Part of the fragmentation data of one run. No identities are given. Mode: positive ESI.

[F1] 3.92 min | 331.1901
HIGH [> 50 %] | 331.188
MID [10–50 %] | 81.070 / 93.070 / 95.085 / 121.101 / 135.117 / 161.108 / 171.117 / 267.177 / 277.216 / 285.185 / 299.164 / 313.143 / 313.180

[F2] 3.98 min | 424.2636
HIGH [> 50 %] | 316.191 / 392.234 / 424.260
MID [10–50 %] | 242.118 / 260.165 / 284.165 / 374.222
LOW [≤ 10 %] | 95.086 / 125.060 / 244.170 / 350.186 / 389.233

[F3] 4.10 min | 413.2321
HIGH [> 50 %] | 227.070
MID [10–50 %] | 199.075 / 213.091 / 225.164 / 241.086 / 259.097 / 395.221
LOW [≤ 10 %] | 119.086 / 167.085 / 171.066 / 181.101 / 223.147 / 377.212

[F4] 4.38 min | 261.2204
HIGH [> 50 %] | 173.132 / 261.217
MID [10–50 %] | 81.070 / 95.086 / 107.085 / 119.085 / 121.101 / 135.117 / 145.101 / 147.117 / 159.117 / 201.126 / 201.164 / 243.211

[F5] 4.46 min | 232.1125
HIGH [> 50 %] | 232.112
LOW [≤ 10 %] | 78.012 / 174.128

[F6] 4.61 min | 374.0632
HIGH [> 50 %] | 98.984
MID [10–50 %] | 174.992 / 176.989 / 252.999 / 338.239
LOW [≤ 10 %] | 251.001 / 329.005 / 344.085

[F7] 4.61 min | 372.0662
HIGH [> 50 %] | 98.984
MID [10–50 %] | 174.992 / 251.000
LOW [≤ 10 %] | 200.071 / 354.212 / 354.279

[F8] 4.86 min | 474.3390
HIGH [> 50 %] | 474.338
MID [10–50 %] | 337.176 / 338.179
LOW [≤ 10 %] | 81.070 / 95.086 / 164.008 / 238.071 / 239.074 / 281.113 / 282.116 / 311.259 / 439.286

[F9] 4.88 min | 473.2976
HIGH [> 50 %] | 337.176
MID [10–50 %] | 281.113 / 473.301
LOW [≤ 10 %] | 109.101 / 149.133 / 238.071

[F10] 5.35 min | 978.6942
HIGH [> 50 %] | 131.070
MID [10–50 %] | 103.075 / 117.091
LOW [≤ 10 %] | 175.133 / 189.112

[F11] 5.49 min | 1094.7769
HIGH [> 50 %] | 131.070
MID [10–50 %] | 103.075 / 117.091
LOW [≤ 10 %] | 175.133 / 189.112

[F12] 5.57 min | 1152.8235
HIGH [> 50 %] | 131.070
MID [10–50 %] | 103.075 / 117.091
LOW [≤ 10 %] | 115.075 / 175.133 / 189.112 / 447.347

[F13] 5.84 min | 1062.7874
HIGH [> 50 %] | 157.122
MID [10–50 %] | 81.070 / 99.081 / 101.096 / 115.075 / 117.091
LOW [≤ 10 %] | 87.044 / 97.065 / 175.133 / 447.347

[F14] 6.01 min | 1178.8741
HIGH [> 50 %] | 157.122
MID [10–50 %] | 81.070 / 97.065 / 99.080 / 115.075 / 117.091
LOW [≤ 10 %] | 101.096 / 175.133 / 215.165

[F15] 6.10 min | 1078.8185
HIGH [> 50 %] | 115.112 / 173.154
MID [10–50 %] | 91.913 / 117.091 / 447.348
LOW [≤ 10 %] | 97.938 / 99.081 / 115.075 / 175.133 / 231.196 / 403.944

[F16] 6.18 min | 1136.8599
HIGH [> 50 %] | 115.112 / 173.154
MID [10–50 %] | 117.091
LOW [≤ 10 %] | 91.912 / 97.101 / 101.096 / 231.197 / 447.344 / 687.117 / 824.653 / 1029.207

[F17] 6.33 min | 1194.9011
HIGH [> 50 %] | 115.112 / 117.091 / 173.154
MID [10–50 %] | 91.912 / 175.133
LOW [≤ 10 %] | 99.080 / 101.096 / 212.756 / 231.194 / 478.435 / 620.901 / 653.252 / 877.150 / 901.699

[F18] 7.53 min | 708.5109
HIGH [> 50 %] | 439.203 / 495.266 / 607.391
MID [10–50 %] | 327.078 / 383.140 / 551.328 / 663.453

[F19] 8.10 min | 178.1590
HIGH [> 50 %] | 178.159
MID [10–50 %] | 131.974
LOW [≤ 10 %] | 88.022 / 89.963 / 90.947 / 113.964 / 115.979 / 119.049 / 149.120 / 149.985 / 159.969 / 160.188

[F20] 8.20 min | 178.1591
HIGH [> 50 %] | 178.159
MID [10–50 %] | 131.974
LOW [≤ 10 %] | 82.047 / 88.021 / 90.948 / 91.054 / 115.980 / 119.049 / 121.088 / 141.959 / 149.119 / 149.985 / 159.968 / 162.869

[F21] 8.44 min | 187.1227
HIGH [> 50 %] | 187.123
MID [10–50 %] | 83.086 / 88.022 / 90.948 / 163.940
LOW [≤ 10 %] | 105.935 / 116.952 / 117.959 / 118.943 / 118.967 / 123.945 / 128.951 / 135.945 / 146.961

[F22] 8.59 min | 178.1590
HIGH [> 50 %] | 178.159
MID [10–50 %] | 119.049
LOW [≤ 10 %] | 88.022 / 90.948 / 91.054 / 113.964 / 131.974 / 135.104 / 137.847 / 140.096 / 142.021 / 149.985 / 160.113

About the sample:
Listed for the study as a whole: Pseudomonas, Bacillus, Melon
MS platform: Q Exactive
Material: soil
Treatment: uninoculated control
Study: bacterized plants
